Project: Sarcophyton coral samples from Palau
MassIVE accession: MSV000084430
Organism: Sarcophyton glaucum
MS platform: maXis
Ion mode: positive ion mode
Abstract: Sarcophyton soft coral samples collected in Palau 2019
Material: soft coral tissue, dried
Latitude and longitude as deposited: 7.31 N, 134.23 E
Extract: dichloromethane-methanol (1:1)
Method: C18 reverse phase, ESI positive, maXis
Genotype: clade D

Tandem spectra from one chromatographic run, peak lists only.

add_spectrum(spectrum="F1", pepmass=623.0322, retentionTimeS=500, mz=np.array([287.9338, 289.9331, 310.2141, 331.9422, 338.1737, 351.9519, 373.9544, 393.9638, 413.9720, 415.9659, 455.9823, 457.9745, 475.9901, 477.9848, 540.0048, 541.0083, 558.0165, 559.0197, 623.0318]), relInt=np.array([4, 4, 5, 10, 6, 9, 4, 13, 10, 11, 14, 4, 18, 29, 86, 11, 28, 5, 100]))

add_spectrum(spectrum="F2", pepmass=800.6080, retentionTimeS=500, mz=np.array([86.0616, 104.0758, 132.0753, 178.0867, 184.0519, 185.0551, 186.0566, 741.4542, 797.6274, 798.5630, 798.6353, 800.6062]), relInt=np.array([3, 11, 6, 3, 100, 13, 3, 4, 6, 2, 3, 95]))

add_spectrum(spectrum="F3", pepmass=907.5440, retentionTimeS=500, mz=np.array([104.0775, 132.0742, 184.0512, 207.9812, 283.0041, 313.2628, 328.1569, 390.0261, 445.2692, 473.3004, 538.5222, 539.5189, 587.5543, 653.3142, 655.3344, 657.3472, 658.3450, 724.5933, 738.4627, 741.4596, 765.4539, 778.4906, 779.4876, 851.5502, 852.5556, 904.5948, 905.5330, 907.5453]), relInt=np.array([4, 2, 5, 4, 2, 2, 2, 3, 2, 2, 5, 2, 7, 3, 3, 4, 3, 2, 3, 6, 3, 2, 2, 9, 4, 6, 2, 100]))

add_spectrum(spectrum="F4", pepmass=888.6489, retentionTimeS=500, mz=np.array([86.0641, 104.0757, 132.0755, 184.0522, 185.0602, 309.2325, 311.2462, 313.2642, 368.0403, 375.2794, 482.3562, 483.3604, 484.3587, 500.4770, 510.3880, 511.3898, 518.4913, 520.5005, 573.3525, 601.2021, 701.6080, 702.6179, 870.6013, 870.6425, 871.5908, 871.6444, 886.6235, 888.6496]), relInt=np.array([4, 58, 4, 34, 3, 3, 5, 5, 4, 3, 29, 6, 3, 4, 29, 6, 8, 7, 3, 3, 19, 6, 6, 10, 5, 6, 8, 100]))

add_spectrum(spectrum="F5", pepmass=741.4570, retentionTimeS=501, mz=np.array([86.0619, 104.0765, 124.9709, 135.0903, 184.0521, 185.0555, 307.2132, 313.2608, 491.2582, 492.2628, 493.2716, 555.4941, 738.5718, 741.4576]), relInt=np.array([2, 2, 2, 2, 73, 5, 3, 3, 29, 10, 2, 2, 3, 100]))

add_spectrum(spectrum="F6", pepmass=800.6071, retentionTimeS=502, mz=np.array([104.0758, 124.9700, 132.0751, 133.0772, 178.0847, 184.0519, 185.0557, 186.0574, 361.2653, 741.4594, 797.6247, 798.5785, 798.6358, 800.6070]), relInt=np.array([17, 3, 7, 2, 2, 100, 12, 2, 2, 4, 6, 4, 4, 93]))

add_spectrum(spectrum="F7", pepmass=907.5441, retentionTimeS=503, mz=np.array([104.0750, 184.0522, 207.9789, 321.3010, 390.0218, 473.3201, 538.5211, 587.5447, 631.3291, 653.3165, 655.3301, 656.3320, 657.3436, 667.6082, 738.4730, 739.4576, 742.4776, 745.4928, 765.4547, 778.4983, 805.5814, 851.5583, 852.5678, 886.5837, 904.6163, 905.5980, 905.6293, 907.5449]), relInt=np.array([2, 2, 1, 1, 1, 1, 1, 1, 1, 1, 9, 3, 1, 1, 2, 1, 1, 2, 1, 1, 1, 3, 2, 1, 1, 2, 2, 100]))

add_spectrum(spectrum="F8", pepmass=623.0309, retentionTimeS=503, mz=np.array([269.9232, 290.9130, 291.9264, 307.1932, 329.9436, 331.9452, 351.9493, 393.9637, 413.9718, 415.9637, 455.9803, 475.9902, 477.9838, 540.0041, 541.0035, 558.0173, 623.0322]), relInt=np.array([5, 4, 4, 4, 4, 8, 5, 20, 9, 9, 13, 17, 30, 76, 10, 20, 100]))

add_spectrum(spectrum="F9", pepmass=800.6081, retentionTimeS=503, mz=np.array([104.0758, 124.9723, 132.0750, 184.0517, 185.0560, 186.0560, 741.4590, 797.6257, 798.5836, 798.6230, 800.6069]), relInt=np.array([14, 2, 8, 100, 14, 2, 3, 7, 4, 3, 94]))

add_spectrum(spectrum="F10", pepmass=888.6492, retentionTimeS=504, mz=np.array([104.0757, 105.0804, 184.0518, 207.9792, 309.2328, 310.2344, 311.2440, 464.3426, 482.3578, 483.3591, 492.3737, 510.3878, 511.3887, 518.4878, 519.4970, 520.5065, 544.3105, 572.3526, 601.2074, 701.6089, 702.6161, 870.5987, 870.6401, 871.5871, 871.6445, 872.6238, 886.5928, 888.6495]), relInt=np.array([52, 4, 29, 4, 17, 4, 4, 4, 30, 10, 4, 25, 8, 7, 6, 7, 4, 4, 4, 13, 10, 7, 9, 5, 6, 5, 13, 100]))

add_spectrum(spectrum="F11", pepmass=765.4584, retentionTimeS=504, mz=np.array([104.0751, 124.9719, 133.0744, 146.9575, 184.0522, 185.0565, 321.3013, 491.2501, 497.3080, 498.3095, 703.4701, 704.4682, 709.5159, 761.4813, 762.4855, 762.5615, 763.4991, 763.6047, 765.4574]), relInt=np.array([3, 3, 2, 3, 100, 5, 4, 3, 8, 5, 4, 4, 3, 6, 16, 5, 52, 2, 17]))

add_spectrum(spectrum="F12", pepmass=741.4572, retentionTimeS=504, mz=np.array([184.0518, 185.0574, 313.2588, 489.2408, 490.2438, 493.2737, 494.2759, 559.4368, 738.5625, 741.4575]), relInt=np.array([65, 3, 3, 13, 4, 14, 4, 2, 2, 100]))

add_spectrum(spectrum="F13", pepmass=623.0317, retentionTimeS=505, mz=np.array([269.9268, 289.9318, 307.1903, 331.9418, 351.9525, 353.9443, 393.9640, 413.9703, 415.9651, 455.9812, 457.9752, 475.9917, 477.9854, 540.0043, 541.0084, 558.0134, 623.0320]), relInt=np.array([4, 5, 5, 5, 6, 5, 15, 9, 9, 12, 5, 18, 26, 78, 11, 26, 100]))

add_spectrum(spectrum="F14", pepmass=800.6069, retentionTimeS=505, mz=np.array([104.0761, 105.0796, 132.0743, 184.0520, 185.0560, 741.4545, 742.4573, 797.6279, 798.5803, 798.6323, 800.6078]), relInt=np.array([17, 2, 10, 97, 10, 6, 3, 5, 4, 3, 100]))

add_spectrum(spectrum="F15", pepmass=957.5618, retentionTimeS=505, mz=np.array([184.0497, 207.9774, 279.1663, 309.2100, 328.1522, 335.1460, 343.2152, 351.1656, 355.2155, 373.2750, 439.2127, 518.4973, 640.4198, 643.4367, 655.3299, 705.3724, 759.5340, 763.5352, 791.4797, 792.4774, 793.4758, 795.5111, 796.5052, 819.6208, 909.5559, 954.6624, 955.5222, 957.5590]), relInt=np.array([4, 1, 2, 2, 2, 2, 1, 1, 2, 1, 1, 2, 2, 1, 11, 2, 2, 1, 8, 2, 1, 2, 2, 2, 6, 2, 2, 100]))

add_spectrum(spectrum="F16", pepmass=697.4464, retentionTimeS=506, mz=np.array([353.1994, 354.2036, 355.2074, 637.4224, 638.4271, 639.4299, 695.3732, 697.4459]), relInt=np.array([74, 21, 4, 100, 47, 10, 2, 17]))

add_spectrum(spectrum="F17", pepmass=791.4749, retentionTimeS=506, mz=np.array([86.0623, 104.0749, 105.0358, 124.9702, 128.1144, 184.0516, 243.0670, 305.2033, 313.2608, 467.2585, 474.2920, 489.2400, 490.2448, 491.2489, 543.2890, 544.2965, 731.5034, 788.5763, 789.5119, 789.5485, 791.4750]), relInt=np.array([2, 2, 1, 1, 2, 63, 3, 2, 2, 2, 2, 21, 7, 2, 9, 2, 2, 4, 6, 5, 100]))

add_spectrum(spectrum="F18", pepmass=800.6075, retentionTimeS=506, mz=np.array([104.0762, 124.9743, 132.0756, 184.0521, 185.0552, 797.6271, 798.5986, 800.6067]), relInt=np.array([17, 2, 7, 95, 11, 7, 3, 100]))

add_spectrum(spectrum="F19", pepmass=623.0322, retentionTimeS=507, mz=np.array([289.9318, 331.9442, 339.1835, 351.9495, 393.9644, 413.9698, 415.9672, 455.9809, 457.9765, 475.9904, 477.9852, 478.9901, 540.0032, 541.0075, 558.0155, 559.0174, 623.0312]), relInt=np.array([4, 11, 4, 5, 12, 10, 12, 15, 5, 17, 27, 4, 77, 7, 24, 4, 100]))

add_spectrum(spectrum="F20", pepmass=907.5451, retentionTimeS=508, mz=np.array([104.0747, 184.0537, 207.9776, 313.2597, 314.2652, 347.0886, 347.2447, 445.2544, 473.2995, 651.3008, 652.3012, 659.3637, 660.3621, 661.3624, 745.4816, 746.5010, 851.5511, 852.5634, 904.5831, 904.6619, 905.6116, 907.5439]), relInt=np.array([1, 1, 1, 1, 1, 1, 1, 1, 1, 3, 1, 6, 3, 1, 2, 1, 2, 1, 1, 1, 1, 100]))

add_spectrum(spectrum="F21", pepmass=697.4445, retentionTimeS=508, mz=np.array([121.0776, 145.0797, 147.9895, 197.0756, 262.2399, 317.1580, 319.1829, 321.1710, 327.2266, 341.2024, 351.2194, 353.2017, 354.2039, 355.1888, 369.1866, 556.5435, 637.4240, 638.4257, 639.4287, 641.4208, 678.3682, 694.4545, 694.5081, 694.6180, 695.3792, 695.4456, 695.5679, 697.4465]), relInt=np.array([6, 5, 11, 6, 6, 7, 6, 5, 5, 5, 5, 85, 30, 5, 6, 6, 100, 53, 18, 8, 5, 6, 6, 6, 24, 9, 6, 40]))

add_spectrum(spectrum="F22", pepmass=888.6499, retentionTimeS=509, mz=np.array([86.0632, 104.0760, 133.0740, 145.0223, 147.0906, 163.0386, 184.0524, 213.1460, 231.1593, 305.1974, 313.2623, 314.2653, 482.3560, 483.3640, 500.4779, 510.3853, 511.3925, 518.4902, 520.5050, 543.4373, 544.3127, 561.4459, 701.6124, 702.6124, 870.6354, 871.6455, 886.6163, 888.6485]), relInt=np.array([5, 45, 9, 3, 4, 7, 19, 7, 7, 11, 64, 15, 23, 5, 3, 23, 10, 7, 3, 4, 7, 4, 13, 9, 10, 4, 6, 100]))

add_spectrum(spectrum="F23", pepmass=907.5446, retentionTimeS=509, mz=np.array([184.0530, 313.2636, 314.2653, 347.0858, 497.3040, 651.2995, 652.3018, 659.3619, 660.3641, 745.4893, 746.4949, 851.5496, 907.5442]), relInt=np.array([1, 1, 1, 1, 1, 4, 1, 7, 3, 1, 1, 1, 100]))

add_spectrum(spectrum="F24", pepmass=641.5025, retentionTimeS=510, mz=np.array([95.0527, 107.0544, 109.0695, 123.0882, 145.0753, 243.1952, 256.2484, 260.2236, 261.2263, 262.2376, 264.2549, 280.2502, 325.2056, 332.2847, 334.2998, 335.3063, 341.1988, 388.1952, 498.4630, 499.4673, 500.4781, 501.4905, 502.4962, 516.4755, 517.4802, 518.4885, 520.5062, 639.4033]), relInt=np.array([10, 7, 7, 8, 7, 6, 7, 30, 9, 14, 11, 13, 8, 7, 22, 7, 8, 10, 85, 32, 21, 7, 18, 100, 39, 28, 20, 9]))

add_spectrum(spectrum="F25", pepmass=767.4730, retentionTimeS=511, mz=np.array([96.9968, 117.0403, 127.0115, 135.0896, 147.0922, 161.1093, 184.0522, 185.0562, 215.1640, 233.1752, 241.1803, 307.2134, 333.2327, 469.2719, 489.2430, 491.2577, 492.2610, 493.2632, 517.2726, 518.2744, 519.2859, 605.4209, 764.5715, 765.5149, 765.5750, 767.4735]), relInt=np.array([1, 1, 1, 1, 1, 1, 17, 1, 1, 1, 1, 1, 1, 1, 1, 17, 5, 1, 12, 4, 1, 1, 1, 2, 1, 100]))

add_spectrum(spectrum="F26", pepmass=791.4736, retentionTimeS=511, mz=np.array([84.9952, 104.0754, 128.1161, 133.0751, 147.0907, 161.1102, 184.0519, 185.0213, 243.0680, 313.2651, 333.2323, 497.3023, 515.2588, 516.2615, 517.2751, 518.2781, 519.2750, 788.5740, 789.5188, 791.4745]), relInt=np.array([1, 1, 1, 1, 1, 1, 19, 1, 2, 1, 1, 1, 12, 5, 12, 4, 1, 1, 2, 100]))

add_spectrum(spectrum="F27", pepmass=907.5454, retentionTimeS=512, mz=np.array([104.0779, 184.0543, 207.9797, 306.1173, 390.0234, 413.3028, 491.2593, 517.2802, 538.5137, 588.5546, 651.2963, 655.3371, 659.3677, 660.3782, 767.4743, 768.4794, 769.4802, 791.4713, 792.5045, 851.5540, 852.5706, 891.6130, 892.6270, 903.6460, 904.5889, 904.7240, 905.7021, 907.5450]), relInt=np.array([7, 6, 7, 2, 4, 2, 5, 2, 5, 2, 2, 2, 4, 2, 58, 35, 9, 7, 3, 8, 3, 2, 2, 2, 3, 3, 2, 100]))

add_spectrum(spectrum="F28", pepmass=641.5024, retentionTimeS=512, mz=np.array([109.0696, 123.0878, 243.1908, 260.2228, 261.2245, 262.2369, 264.2547, 280.2494, 327.2163, 328.2539, 334.3010, 335.3037, 341.1998, 353.1995, 355.1810, 357.1942, 388.1978, 498.4648, 499.4663, 500.4779, 501.4818, 502.4931, 516.4753, 517.4785, 518.4888, 519.4955, 520.5042, 639.4224]), relInt=np.array([15, 8, 7, 40, 10, 15, 17, 17, 7, 16, 28, 8, 9, 9, 9, 9, 9, 64, 29, 31, 7, 24, 100, 33, 43, 8, 36, 9]))

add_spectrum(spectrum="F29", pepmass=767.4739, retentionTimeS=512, mz=np.array([91.0061, 119.0569, 121.0713, 133.0737, 159.0940, 161.1091, 171.0946, 173.1096, 184.0518, 185.0555, 215.1612, 239.1645, 243.0647, 259.1906, 307.2184, 331.2230, 333.2324, 469.2758, 491.2587, 492.2597, 493.2654, 495.2958, 517.2748, 518.2806, 519.2902, 765.5057, 765.5709, 767.4744]), relInt=np.array([1, 1, 1, 1, 1, 2, 1, 1, 18, 1, 1, 1, 1, 1, 1, 1, 3, 1, 18, 4, 1, 1, 13, 4, 1, 1, 1, 100]))

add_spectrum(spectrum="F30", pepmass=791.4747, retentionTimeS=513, mz=np.array([84.9957, 86.0624, 91.0209, 104.0743, 105.0387, 124.9724, 132.0737, 145.0229, 161.1115, 162.1131, 184.0525, 243.0674, 313.2665, 333.2290, 353.2019, 493.2744, 515.2587, 516.2657, 517.2738, 518.2797, 519.2897, 607.5052, 629.4205, 731.4992, 770.5700, 788.5769, 789.5190, 791.4737]), relInt=np.array([1, 1, 1, 1, 1, 1, 1, 1, 1, 1, 21, 3, 1, 1, 1, 1, 15, 5, 14, 4, 1, 1, 1, 1, 1, 2, 2, 100]))

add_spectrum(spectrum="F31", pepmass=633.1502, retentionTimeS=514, mz=np.array([83.0483, 107.0572, 109.0713, 119.0555, 131.0591, 133.0724, 137.0352, 147.0564, 151.0457, 153.0672, 184.8703, 199.1274, 201.1071, 225.0470, 281.1772, 313.1638, 321.1720, 333.1895, 337.1719, 355.1788, 357.0574, 486.4606, 613.4813, 629.4426, 630.4419, 631.4078, 631.4656, 633.1494]), relInt=np.array([4, 4, 7, 4, 5, 4, 4, 5, 4, 4, 5, 4, 4, 4, 4, 5, 7, 4, 6, 4, 7, 4, 4, 7, 14, 10, 14, 100]))

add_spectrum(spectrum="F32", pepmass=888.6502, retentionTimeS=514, mz=np.array([104.0757, 105.0805, 184.0517, 207.9805, 309.2077, 350.0330, 368.0414, 482.3546, 483.3592, 489.2462, 500.4847, 510.3872, 511.3969, 518.4899, 519.4926, 520.5066, 521.5029, 683.5927, 685.6115, 701.6085, 702.6118, 819.6139, 870.6411, 871.6406, 885.5385, 886.5547, 886.6237, 888.6497]), relInt=np.array([44, 4, 25, 5, 4, 4, 4, 30, 11, 6, 3, 35, 10, 9, 5, 4, 3, 3, 3, 16, 7, 3, 5, 4, 6, 4, 9, 100]))

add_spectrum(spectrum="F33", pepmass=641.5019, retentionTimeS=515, mz=np.array([95.0523, 109.0711, 123.0885, 135.0892, 147.0906, 260.2221, 262.2394, 263.2434, 264.2544, 280.2505, 328.2529, 329.2556, 334.3002, 353.2000, 354.2016, 355.1778, 498.4617, 499.4695, 500.4789, 501.4835, 502.4933, 516.4756, 517.4774, 518.4874, 519.4931, 520.5056, 521.5108, 639.4112]), relInt=np.array([9, 14, 12, 11, 9, 23, 25, 12, 26, 33, 40, 11, 23, 11, 9, 10, 43, 32, 49, 12, 39, 100, 35, 52, 20, 44, 9, 16]))

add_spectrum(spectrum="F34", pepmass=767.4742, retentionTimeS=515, mz=np.array([86.0614, 104.0770, 124.9710, 161.1115, 184.0519, 185.0548, 280.2490, 309.2097, 310.2091, 313.2643, 321.3057, 325.2035, 333.2299, 361.2598, 491.2555, 492.2699, 517.2767, 563.5378, 570.4857, 585.4464, 679.4312, 709.5170, 764.5031, 764.5675, 765.5088, 765.5724, 767.4745]), relInt=np.array([3, 2, 2, 2, 100, 6, 2, 5, 8, 5, 4, 3, 2, 2, 8, 2, 7, 2, 4, 2, 4, 5, 3, 4, 8, 5, 52]))

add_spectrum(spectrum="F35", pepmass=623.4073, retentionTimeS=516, mz=np.array([309.2071, 310.2110, 311.2137, 331.9433, 337.1674, 338.1713, 393.9641, 413.9671, 415.9663, 455.9827, 475.9890, 477.9854, 540.0036, 558.0152, 623.4080]), relInt=np.array([100, 23, 3, 2, 17, 4, 4, 2, 3, 3, 3, 7, 17, 5, 5]))

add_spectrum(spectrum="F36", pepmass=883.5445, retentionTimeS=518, mz=np.array([85.0660, 104.0756, 184.0528, 285.2259, 321.3030, 368.0397, 433.3259, 434.3305, 469.2722, 482.3607, 500.4803, 510.3890, 513.2999, 518.4911, 519.4899, 520.5040, 631.3290, 632.3347, 655.3330, 683.5952, 685.6106, 697.6216, 701.6083, 702.6186, 721.4915, 870.6458, 881.5720, 883.5432]), relInt=np.array([1, 6, 8, 1, 5, 2, 3, 2, 1, 3, 2, 3, 2, 4, 1, 2, 7, 2, 2, 1, 1, 1, 1, 1, 2, 1, 1, 100]))

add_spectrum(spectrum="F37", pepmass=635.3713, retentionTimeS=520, mz=np.array([97.0706, 109.0722, 121.0711, 133.0733, 145.0739, 157.0762, 159.0924, 171.0940, 173.1119, 177.1042, 183.0955, 201.1440, 293.2135, 305.2050, 309.2291, 311.2301, 321.1714, 322.1736, 327.2209, 337.1689, 338.1695, 339.1783, 353.1996, 385.2628, 632.4566, 633.1522, 633.2599, 633.4451]), relInt=np.array([5, 7, 6, 7, 6, 6, 9, 7, 8, 5, 5, 5, 7, 6, 20, 5, 100, 22, 6, 21, 11, 7, 16, 6, 5, 22, 5, 10]))

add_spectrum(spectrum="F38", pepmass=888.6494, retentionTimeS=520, mz=np.array([104.0754, 105.0791, 184.0511, 207.9807, 368.0476, 482.3587, 483.3629, 492.3901, 500.4773, 510.3889, 511.3970, 518.4956, 519.4944, 520.5157, 544.3141, 572.3437, 683.5986, 701.6102, 702.6099, 817.4856, 870.6340, 871.6490, 872.5842, 885.5778, 885.6966, 886.5662, 886.6204, 888.6495]), relInt=np.array([36, 5, 27, 5, 4, 24, 6, 5, 6, 28, 9, 7, 5, 2, 7, 3, 3, 10, 5, 3, 8, 4, 3, 3, 3, 4, 9, 100]))

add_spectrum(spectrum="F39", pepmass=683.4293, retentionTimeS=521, mz=np.array([353.1992, 354.2035, 355.2049, 683.4293]), relInt=np.array([100, 26, 3, 22]))

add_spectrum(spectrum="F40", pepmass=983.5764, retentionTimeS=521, mz=np.array([140.0393, 195.0786, 309.2290, 310.2297, 321.1562, 323.1328, 341.1960, 353.1989, 354.2032, 355.1973, 371.1714, 425.1606, 427.1449, 429.3067, 477.3246, 493.2744, 543.4417, 615.4708, 631.1730, 655.3320, 656.3406, 683.4331, 684.4310, 731.3723, 732.3549, 733.3564, 981.5557, 983.5773]), relInt=np.array([1, 1, 2, 1, 1, 2, 1, 1, 1, 1, 1, 1, 1, 1, 1, 1, 1, 1, 1, 4, 1, 2, 1, 4, 1, 1, 1, 100]))

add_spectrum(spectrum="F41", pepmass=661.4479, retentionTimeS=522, mz=np.array([95.0541, 133.0728, 175.1236, 217.1029, 227.1616, 262.2379, 263.2421, 274.2399, 296.2490, 341.2027, 343.2112, 350.2980, 355.1749, 356.1830, 357.1927, 359.2058, 371.1789, 486.4630, 498.4638, 516.4749, 517.4783, 518.4781, 534.4868, 535.4902, 541.4056, 551.3908, 658.4498, 659.4240]), relInt=np.array([8, 11, 8, 8, 10, 75, 23, 8, 18, 16, 10, 14, 10, 9, 13, 11, 8, 14, 10, 81, 38, 11, 100, 43, 8, 8, 13, 25]))

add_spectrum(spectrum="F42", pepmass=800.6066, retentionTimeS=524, mz=np.array([104.0758, 105.0775, 132.0742, 178.0859, 184.0522, 185.0553, 186.0552, 309.2313, 472.3569, 743.4707, 744.4775, 797.6311, 798.6360, 800.6068]), relInt=np.array([16, 1, 8, 2, 46, 5, 1, 1, 2, 4, 2, 3, 1, 100]))

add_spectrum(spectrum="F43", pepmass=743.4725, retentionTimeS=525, mz=np.array([121.0753, 145.0240, 147.0922, 184.0522, 185.0545, 215.1603, 235.1893, 249.1667, 307.2130, 309.2327, 313.2622, 314.2617, 323.2113, 324.2141, 331.2144, 425.3568, 471.2938, 489.2496, 491.2578, 492.2628, 493.2744, 494.2785, 495.2853, 561.4515, 562.4540, 740.5629, 741.5740, 743.4729]), relInt=np.array([1, 1, 1, 22, 1, 1, 1, 1, 1, 2, 3, 1, 2, 1, 1, 1, 1, 1, 12, 3, 10, 3, 3, 2, 1, 1, 1, 100]))

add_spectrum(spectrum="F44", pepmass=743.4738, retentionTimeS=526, mz=np.array([113.0643, 121.0713, 124.9723, 127.0104, 137.0689, 147.0900, 184.0526, 185.0562, 307.2108, 309.2307, 311.2484, 313.2635, 314.2682, 323.2096, 355.1785, 355.2148, 425.3564, 489.2415, 491.2578, 492.2585, 493.2737, 494.2729, 495.2899, 496.2959, 561.4534, 740.5619, 741.5671, 743.4730]), relInt=np.array([1, 1, 1, 1, 1, 1, 33, 2, 1, 1, 1, 5, 1, 2, 1, 2, 1, 2, 13, 3, 11, 2, 4, 1, 4, 1, 1, 100]))

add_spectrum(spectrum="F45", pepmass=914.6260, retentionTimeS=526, mz=np.array([104.0763, 179.1573, 184.0527, 257.2107, 258.2175, 274.2408, 275.2223, 280.2507, 376.3120, 394.3227, 510.3869, 536.4781, 554.4933, 555.4945, 572.5038, 573.5062, 734.5668, 743.4733, 744.4799, 896.6221, 897.6211, 898.6717, 910.5687, 910.7189, 911.5708, 911.7183, 912.5816, 912.7340]), relInt=np.array([72, 23, 39, 81, 26, 52, 50, 100, 30, 72, 89, 32, 94, 39, 80, 53, 19, 50, 20, 36, 20, 20, 42, 39, 61, 53, 34, 40]))

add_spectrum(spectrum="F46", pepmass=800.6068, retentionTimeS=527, mz=np.array([86.0628, 104.0759, 124.9708, 132.0740, 178.0859, 184.0526, 185.0552, 413.2630, 797.6299, 798.6364, 800.6073]), relInt=np.array([1, 20, 1, 8, 2, 49, 6, 1, 3, 1, 100]))

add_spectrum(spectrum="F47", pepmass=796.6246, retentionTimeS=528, mz=np.array([104.0756, 132.0739, 184.0521, 185.0545, 793.4934, 794.4907, 796.6235]), relInt=np.array([13, 6, 100, 7, 10, 6, 8]))

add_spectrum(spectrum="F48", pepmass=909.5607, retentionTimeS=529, mz=np.array([104.0752, 184.0494, 207.9766, 274.2332, 313.2620, 390.0226, 572.5075, 597.4516, 653.3086, 654.3191, 659.3654, 660.3678, 747.5073, 748.5175, 851.5583, 852.5703, 907.4801, 907.5479, 909.5599]), relInt=np.array([1, 1, 1, 1, 1, 1, 1, 1, 2, 1, 6, 2, 1, 1, 1, 1, 1, 1, 100]))

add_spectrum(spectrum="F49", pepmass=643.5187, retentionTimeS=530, mz=np.array([107.0548, 109.0712, 133.0735, 135.0907, 163.1262, 256.2491, 262.2383, 263.2411, 264.2537, 280.2498, 325.1971, 327.2148, 334.2995, 339.1778, 341.1988, 500.4782, 501.4834, 502.4909, 503.5019, 518.4911, 519.4932, 520.5027, 521.5110, 522.5233, 625.5043, 640.5178, 641.4260, 641.5161]), relInt=np.array([7, 4, 5, 4, 6, 7, 56, 8, 20, 28, 5, 5, 9, 4, 13, 95, 36, 26, 8, 100, 41, 26, 11, 12, 7, 16, 12, 12]))

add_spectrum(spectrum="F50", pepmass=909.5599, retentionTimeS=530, mz=np.array([313.2621, 314.2657, 653.3156, 654.3204, 659.3641, 660.3651, 747.5006, 909.5598]), relInt=np.array([1, 1, 3, 1, 7, 2, 2, 100]))

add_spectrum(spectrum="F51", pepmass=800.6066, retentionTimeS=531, mz=np.array([86.0617, 104.0760, 132.0753, 178.0855, 184.0518, 185.0550, 186.0560, 472.3684, 797.6262, 798.6326, 800.6068]), relInt=np.array([2, 17, 9, 3, 38, 5, 1, 1, 2, 2, 100]))
